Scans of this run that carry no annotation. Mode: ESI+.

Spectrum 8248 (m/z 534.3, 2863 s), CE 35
-----
481.2 (100)
480.5 (9)
365.1 (3)
287.0 (4)
235.0 (2)
-----

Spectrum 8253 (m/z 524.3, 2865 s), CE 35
-----
506.3 (10)
447.1 (38)
446.5 (8)
429.2 (13)
428.5 (7)
356.8 (8)
315.2 (51)
314.6 (15)
312.7 (21)
297.2 (23)
294.9 (100)
285.2 (13)
277.0 (9)
267.2 (35)
259.0 (43)
249.1 (15)
241.0 (18)
231.0 (7)
216.9 (13)
195.1 (37)
177.0 (7)
152.9 (8)
-----

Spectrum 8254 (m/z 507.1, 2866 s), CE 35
-----
489.2 (4)
303.1 (100)
-----

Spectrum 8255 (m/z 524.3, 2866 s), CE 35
-----
508.2 (16)
507.2 (34)
448.1 (20)
435.6 (13)
430.1 (21)
316.1 (61)
315.1 (17)
314.0 (11)
312.9 (24)
298.2 (11)
296.1 (85)
294.9 (100)
286.2 (32)
278.0 (15)
276.9 (15)
271.1 (12)
268.2 (34)
260.0 (23)
258.9 (36)
240.9 (17)
216.8 (16)
194.9 (34)
-----

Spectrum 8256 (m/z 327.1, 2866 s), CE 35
-----
310.1 (2)
309.0 (100)
299.2 (3)
291.2 (2)
285.3 (2)
281.1 (3)
270.2 (14)
269.3 (5)
253.1 (3)
251.0 (13)
233.0 (3)
221.1 (3)
215.0 (5)
174.9 (3)
133.0 (4)
-----

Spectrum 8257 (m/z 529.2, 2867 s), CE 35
-----
469.3 (21)
335.2 (11)
333.1 (100)
317.1 (3)
-----

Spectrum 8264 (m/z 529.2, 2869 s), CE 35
-----
469.3 (18)
335.1 (10)
333.1 (100)
317.2 (5)
-----

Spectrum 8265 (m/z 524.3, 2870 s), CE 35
-----
507.3 (39)
481.4 (25)
447.9 (29)
430.2 (29)
316.1 (91)
315.2 (33)
314.0 (21)
298.2 (25)
296.1 (85)
294.9 (100)
289.1 (17)
286.1 (32)
285.1 (34)
277.9 (16)
276.8 (25)
268.2 (23)
267.1 (25)
260.0 (32)
259.1 (32)
250.1 (16)
196.1 (26)
195.0 (35)
-----

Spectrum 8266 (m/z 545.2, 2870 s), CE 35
-----
532.7 (3)
527.2 (12)
526.3 (7)
509.3 (4)
485.4 (9)
484.7 (3)
451.6 (3)
419.1 (6)
415.1 (4)
413.3 (7)
409.1 (8)
393.2 (8)
377.1 (3)
360.8 (3)
351.0 (3)
349.2 (100)
333.2 (5)
308.4 (3)
297.0 (3)
273.1 (3)
257.0 (3)
231.1 (3)
-----

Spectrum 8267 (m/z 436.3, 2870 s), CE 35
-----
419.2 (33)
418.2 (100)
408.2 (16)
401.2 (16)
394.7 (11)
391.0 (89)
390.1 (34)
378.2 (10)
373.2 (17)
355.2 (24)
346.2 (35)
336.9 (14)
329.3 (15)
315.0 (11)
310.1 (9)
274.2 (41)
273.1 (17)
272.3 (18)
238.9 (19)
211.1 (15)
166.9 (12)
131.1 (13)
-----

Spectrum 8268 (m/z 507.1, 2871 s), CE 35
-----
489.1 (5)
345.2 (3)
303.1 (100)
-----

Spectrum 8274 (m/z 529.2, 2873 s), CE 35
-----
469.4 (20)
335.2 (12)
333.1 (100)
317.2 (5)
-----

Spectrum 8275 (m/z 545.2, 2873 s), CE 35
-----
527.9 (3)
526.9 (25)
512.7 (3)
485.3 (12)
484.4 (3)
483.2 (3)
457.7 (4)
436.8 (3)
421.1 (3)
419.2 (7)
415.3 (4)
413.3 (8)
407.0 (5)
393.1 (5)
383.2 (3)
377.4 (6)
363.4 (2)
351.0 (9)
349.1 (100)
345.1 (3)
323.2 (4)
231.0 (6)
-----

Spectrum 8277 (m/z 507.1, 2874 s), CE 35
-----
489.5 (2)
303.0 (100)
-----

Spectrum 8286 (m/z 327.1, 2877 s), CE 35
-----
309.2 (100)
308.4 (27)
295.0 (3)
291.1 (3)
285.1 (3)
283.2 (3)
281.2 (4)
280.5 (2)
270.2 (20)
269.1 (8)
250.9 (21)
238.1 (3)
232.9 (3)
217.1 (3)
215.2 (4)
201.0 (3)
177.1 (5)
175.0 (3)
165.0 (3)
152.9 (3)
136.8 (4)
133.0 (4)
-----

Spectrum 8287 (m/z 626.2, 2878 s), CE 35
-----
608.0 (10)
578.9 (18)
561.8 (2)
561.0 (8)
543.4 (6)
542.8 (7)
541.7 (4)
457.3 (3)
453.6 (2)
367.4 (4)
345.6 (2)
344.9 (100)
343.2 (7)
331.1 (10)
327.0 (2)
221.0 (48)
203.1 (3)
189.0 (3)
177.0 (67)
-----

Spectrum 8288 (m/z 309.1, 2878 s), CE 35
-----
291.2 (5)
263.0 (2)
130.9 (100)
102.9 (6)
-----

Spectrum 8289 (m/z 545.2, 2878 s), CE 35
-----
527.1 (51)
525.9 (7)
512.2 (7)
501.5 (7)
495.5 (7)
490.3 (6)
485.3 (11)
436.9 (13)
429.4 (5)
419.1 (14)
413.2 (33)
409.3 (9)
407.1 (13)
399.3 (11)
393.4 (7)
351.0 (5)
349.2 (100)
333.2 (12)
299.3 (5)
273.1 (8)
255.2 (5)
231.1 (8)
-----

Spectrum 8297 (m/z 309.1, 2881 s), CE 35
-----
291.2 (5)
263.1 (3)
149.1 (2)
130.9 (100)
103.0 (6)
-----

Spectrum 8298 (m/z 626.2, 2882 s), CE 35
-----
608.3 (5)
596.3 (3)
578.8 (12)
566.0 (2)
560.9 (15)
543.0 (5)
536.5 (3)
525.3 (5)
509.5 (2)
507.1 (3)
449.6 (3)
439.1 (2)
437.2 (3)
345.0 (100)
343.1 (10)
331.1 (5)
326.9 (8)
297.1 (2)
221.1 (65)
177.0 (52)
-----

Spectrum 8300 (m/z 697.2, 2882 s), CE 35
-----
679.0 (100)
655.8 (16)
643.8 (17)
623.4 (14)
609.0 (17)
605.1 (19)
559.0 (22)
551.1 (20)
540.3 (17)
535.2 (48)
518.9 (15)
516.9 (16)
511.1 (13)
497.4 (19)
481.3 (16)
413.2 (18)
401.1 (28)
389.1 (25)
353.2 (22)
334.8 (18)
323.0 (13)
299.3 (28)
-----

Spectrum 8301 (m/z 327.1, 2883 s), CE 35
-----
311.2 (17)
310.2 (100)
309.1 (20)
300.2 (11)
299.2 (6)
292.1 (8)
287.0 (5)
284.2 (8)
283.1 (24)
282.1 (7)
279.9 (5)
267.9 (5)
266.1 (5)
218.1 (7)
213.0 (5)
206.9 (9)
189.2 (4)
177.1 (5)
175.4 (6)
148.9 (7)
135.9 (8)
133.0 (5)
-----

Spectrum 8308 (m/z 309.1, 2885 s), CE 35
-----
291.1 (5)
263.1 (3)
130.9 (100)
102.9 (5)
-----

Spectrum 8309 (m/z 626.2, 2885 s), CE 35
-----
608.1 (7)
579.1 (6)
578.5 (8)
561.0 (8)
543.3 (2)
521.9 (2)
496.9 (3)
429.3 (4)
416.0 (3)
360.5 (3)
345.0 (100)
343.5 (2)
331.2 (7)
299.2 (2)
271.1 (3)
249.1 (4)
221.1 (79)
205.0 (4)
177.1 (44)
-----

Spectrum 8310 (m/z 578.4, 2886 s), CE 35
-----
525.1 (100)
482.9 (2)
426.2 (4)
425.1 (3)
381.1 (3)
337.0 (2)
293.0 (2)
249.0 (3)
235.0 (2)
204.9 (4)
-----

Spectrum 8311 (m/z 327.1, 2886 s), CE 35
-----
321.3 (5)
312.0 (4)
311.2 (18)
310.2 (100)
309.4 (48)
300.1 (14)
293.1 (5)
292.2 (4)
286.9 (11)
285.2 (8)
284.3 (5)
283.2 (8)
282.2 (8)
271.1 (10)
254.1 (4)
251.9 (5)
238.2 (6)
184.1 (6)
177.1 (5)
171.0 (4)
153.2 (5)
136.0 (15)
-----

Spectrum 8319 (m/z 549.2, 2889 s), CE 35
-----
531.0 (78)
513.1 (100)
495.2 (14)
477.2 (9)
465.1 (5)
461.2 (2)
435.2 (9)
429.1 (5)
411.1 (16)
381.3 (2)
-----

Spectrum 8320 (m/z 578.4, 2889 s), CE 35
-----
525.2 (100)
483.0 (2)
426.2 (7)
425.1 (4)
381.1 (3)
293.0 (2)
249.1 (3)
235.1 (3)
205.1 (3)
191.0 (2)
-----

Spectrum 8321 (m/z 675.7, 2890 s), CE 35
-----
666.3 (14)
658.5 (9)
657.8 (26)
657.0 (100)
640.1 (16)
639.2 (45)
631.3 (7)
627.6 (9)
614.2 (10)
596.6 (9)
585.4 (10)
584.0 (15)
567.8 (25)
551.1 (11)
515.3 (9)
513.3 (21)
503.3 (19)
495.4 (9)
490.5 (7)
427.0 (8)
254.8 (7)
231.2 (8)
-----

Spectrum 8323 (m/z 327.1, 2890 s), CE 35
-----
311.0 (19)
310.2 (100)
309.3 (18)
300.1 (7)
293.2 (6)
292.3 (3)
287.2 (4)
286.5 (5)
284.6 (5)
283.2 (11)
282.3 (6)
280.8 (3)
274.6 (3)
270.2 (3)
265.4 (4)
247.2 (6)
238.1 (7)
237.3 (3)
215.1 (4)
191.0 (3)
149.0 (10)
133.0 (7)
-----

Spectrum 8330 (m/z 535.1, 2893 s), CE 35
-----
517.2 (2)
329.2 (2)
287.0 (100)
-----

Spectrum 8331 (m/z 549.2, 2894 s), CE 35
-----
531.0 (74)
513.2 (100)
495.1 (11)
477.2 (8)
473.3 (3)
465.1 (5)
461.2 (3)
460.2 (3)
435.3 (7)
429.1 (8)
411.2 (16)
381.1 (3)
-----

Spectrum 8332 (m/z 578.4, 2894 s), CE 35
-----
561.4 (2)
525.1 (100)
426.2 (11)
425.2 (7)
409.1 (2)
367.0 (2)
325.1 (3)
248.8 (3)
191.0 (2)
-----

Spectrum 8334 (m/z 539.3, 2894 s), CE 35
-----
530.8 (10)
522.5 (16)
521.3 (100)
503.2 (22)
480.6 (10)
469.5 (9)
464.8 (7)
399.1 (8)
391.3 (10)
385.1 (8)
377.1 (18)
367.2 (16)
359.0 (19)
353.5 (12)
342.1 (8)
333.3 (7)
331.1 (13)
307.1 (9)
292.0 (7)
291.2 (28)
289.2 (18)
288.0 (13)
-----

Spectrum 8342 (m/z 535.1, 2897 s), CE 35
-----
517.1 (3)
287.1 (100)
-----

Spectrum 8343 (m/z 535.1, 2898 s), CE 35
-----
518.1 (6)
330.1 (3)
288.1 (100)
287.1 (63)
-----

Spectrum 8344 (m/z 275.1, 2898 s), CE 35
-----
257.2 (5)
169.0 (38)
148.8 (35)
126.9 (23)
106.9 (100)
-----

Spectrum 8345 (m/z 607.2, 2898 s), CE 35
-----
591.8 (11)
590.2 (8)
589.3 (97)
559.6 (13)
558.8 (10)
526.1 (18)
525.0 (100)
517.6 (7)
480.9 (11)
445.2 (21)
444.3 (13)
427.2 (22)
403.2 (24)
382.7 (17)
341.0 (33)
325.4 (11)
323.4 (8)
302.0 (5)
249.1 (5)
237.2 (15)
235.1 (22)
189.2 (6)
-----

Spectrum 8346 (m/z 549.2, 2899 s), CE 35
-----
531.0 (82)
519.2 (2)
513.1 (100)
495.2 (14)
477.2 (6)
473.4 (6)
465.1 (5)
461.3 (10)
460.5 (4)
435.2 (8)
429.0 (7)
411.2 (11)
399.3 (2)
289.2 (2)
288.3 (3)
287.1 (2)
205.1 (3)
-----

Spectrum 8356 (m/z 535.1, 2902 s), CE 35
-----
517.1 (3)
287.1 (100)
-----

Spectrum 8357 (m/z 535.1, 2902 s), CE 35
-----
518.1 (5)
330.2 (3)
288.1 (100)
287.1 (71)
-----

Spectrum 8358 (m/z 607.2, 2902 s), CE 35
-----
589.0 (100)
571.2 (18)
562.2 (7)
559.3 (14)
547.7 (17)
538.2 (7)
526.2 (14)
525.2 (74)
510.4 (10)
507.1 (10)
462.3 (12)
459.5 (6)
444.4 (10)
409.4 (17)
403.1 (10)
365.3 (7)
342.3 (8)
341.2 (26)
316.3 (12)
309.3 (8)
304.3 (7)
219.0 (9)
-----

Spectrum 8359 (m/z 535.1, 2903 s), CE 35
-----
519.2 (6)
518.4 (2)
331.1 (2)
289.0 (100)
288.1 (82)
287.1 (97)
-----

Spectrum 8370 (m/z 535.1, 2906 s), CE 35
-----
518.0 (5)
330.1 (2)
288.1 (100)
287.1 (61)
-----

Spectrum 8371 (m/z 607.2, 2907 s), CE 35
-----
590.7 (16)
589.3 (50)
588.5 (100)
577.1 (44)
571.9 (26)
571.1 (33)
563.4 (17)
560.8 (31)
553.2 (16)
541.3 (17)
539.3 (23)
525.0 (20)
496.4 (16)
481.5 (17)
447.2 (28)
443.5 (25)
373.2 (22)
341.2 (83)
325.0 (18)
317.1 (22)
303.4 (21)
190.9 (22)
-----

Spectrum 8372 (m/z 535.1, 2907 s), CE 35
-----
519.1 (9)
331.2 (4)
330.2 (2)
329.3 (2)
289.1 (100)
288.1 (77)
287.1 (91)
-----

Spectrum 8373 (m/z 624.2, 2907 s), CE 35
-----
624.3 (3)
606.7 (100)
605.6 (11)
597.3 (4)
589.2 (16)
570.6 (7)
570.0 (11)
538.1 (3)
532.6 (4)
462.1 (4)
435.2 (3)
398.7 (4)
357.3 (8)
343.0 (4)
341.1 (45)
325.1 (13)
323.3 (4)
271.1 (4)
234.9 (13)
219.1 (5)
205.1 (6)
175.1 (3)
-----

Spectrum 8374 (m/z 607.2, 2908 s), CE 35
-----
593.8 (100)
590.3 (100)
571.3 (19)
560.3 (30)
549.1 (32)
541.9 (28)
535.3 (15)
526.4 (22)
511.5 (15)
476.0 (18)
449.5 (43)
445.5 (19)
429.1 (17)
416.2 (27)
400.3 (16)
381.4 (21)
355.3 (21)
342.4 (33)
325.3 (26)
313.4 (36)
311.1 (18)
247.1 (17)
-----

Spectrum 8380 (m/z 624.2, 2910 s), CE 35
-----
607.1 (38)
606.5 (100)
604.6 (6)
590.7 (10)
589.0 (9)
579.8 (5)
571.2 (13)
570.5 (27)
569.8 (18)
540.6 (4)
497.2 (5)
487.7 (4)
372.1 (4)
341.1 (88)
325.5 (9)
324.8 (10)
323.2 (6)
234.9 (17)
219.0 (16)
205.0 (8)
188.9 (4)
175.0 (6)
-----

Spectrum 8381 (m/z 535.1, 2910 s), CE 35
-----
519.2 (8)
501.2 (2)
331.1 (3)
329.2 (3)
289.1 (100)
288.1 (69)
287.1 (84)
-----

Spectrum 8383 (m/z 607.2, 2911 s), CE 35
-----
591.4 (38)
590.2 (100)
578.5 (25)
572.6 (26)
564.3 (9)
563.4 (17)
561.7 (15)
560.1 (10)
559.3 (20)
545.4 (43)
534.1 (32)
526.6 (41)
496.7 (27)
487.2 (30)
467.1 (14)
435.0 (18)
362.1 (26)
351.1 (13)
332.6 (13)
317.2 (14)
276.4 (17)
192.9 (15)
-----

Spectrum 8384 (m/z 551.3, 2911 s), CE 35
-----
533.1 (100)
530.9 (10)
523.6 (6)
509.5 (7)
506.6 (8)
505.6 (9)
497.6 (9)
447.2 (10)
441.5 (7)
419.3 (15)
401.0 (10)
389.5 (8)
385.3 (8)
383.3 (11)
371.2 (6)
303.1 (60)
265.1 (9)
249.2 (8)
239.5 (15)
238.7 (23)
233.4 (8)
221.1 (13)
-----

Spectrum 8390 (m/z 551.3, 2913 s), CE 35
-----
533.0 (100)
515.1 (9)
506.4 (17)
505.3 (15)
461.3 (11)
430.0 (14)
419.1 (11)
415.3 (13)
397.4 (11)
389.2 (9)
388.3 (12)
383.1 (21)
374.9 (7)
374.2 (7)
371.1 (18)
357.0 (9)
327.2 (6)
304.0 (8)
303.1 (49)
239.2 (26)
221.0 (17)
203.1 (18)
-----

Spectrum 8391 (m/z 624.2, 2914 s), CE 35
-----
616.1 (3)
606.6 (67)
594.0 (7)
592.4 (4)
589.2 (5)
587.8 (4)
571.1 (29)
570.1 (100)
528.2 (12)
484.3 (4)
461.1 (4)
426.0 (3)
400.0 (4)
342.4 (3)
341.1 (41)
325.1 (5)
294.1 (4)
271.2 (5)
250.2 (4)
235.7 (3)
234.9 (10)
204.9 (4)
-----

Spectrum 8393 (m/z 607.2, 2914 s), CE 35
-----
607.5 (19)
591.3 (22)
590.1 (100)
565.3 (11)
564.1 (14)
526.9 (22)
526.3 (36)
518.8 (30)
517.5 (13)
488.3 (14)
461.1 (25)
456.0 (13)
446.4 (15)
445.2 (27)
425.0 (12)
391.5 (16)
387.0 (29)
381.4 (20)
343.4 (14)
317.1 (32)
291.1 (14)
283.2 (19)
-----

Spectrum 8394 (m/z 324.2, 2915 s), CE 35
-----
268.1 (100)
212.1 (4)
-----

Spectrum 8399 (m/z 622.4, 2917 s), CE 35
-----
569.2 (100)
381.0 (5)
337.0 (3)
293.0 (4)
249.1 (3)
235.0 (3)
204.9 (6)
-----

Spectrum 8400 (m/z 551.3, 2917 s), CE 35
-----
534.0 (9)
533.1 (100)
532.4 (24)
515.1 (8)
505.4 (16)
496.7 (17)
489.3 (11)
468.2 (7)
418.5 (16)
409.2 (8)
397.2 (15)
383.2 (9)
374.1 (19)
373.0 (11)
351.1 (7)
314.1 (8)
303.1 (74)
262.4 (8)
261.4 (8)
249.1 (8)
221.1 (32)
162.8 (9)
-----

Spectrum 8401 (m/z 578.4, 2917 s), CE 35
-----
525.1 (100)
483.1 (3)
409.1 (5)
366.9 (6)
279.0 (4)
234.9 (3)
191.0 (7)
-----

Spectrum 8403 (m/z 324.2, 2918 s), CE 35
-----
268.1 (100)
212.1 (4)
-----

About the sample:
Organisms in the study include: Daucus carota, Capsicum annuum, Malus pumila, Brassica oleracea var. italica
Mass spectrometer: LTQ-FT (Thermo Fisher Scientific)
Run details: tissue: fruit; isolate: KDRI2022_SE62_KP015; organism: Fragaria x ananassa
Data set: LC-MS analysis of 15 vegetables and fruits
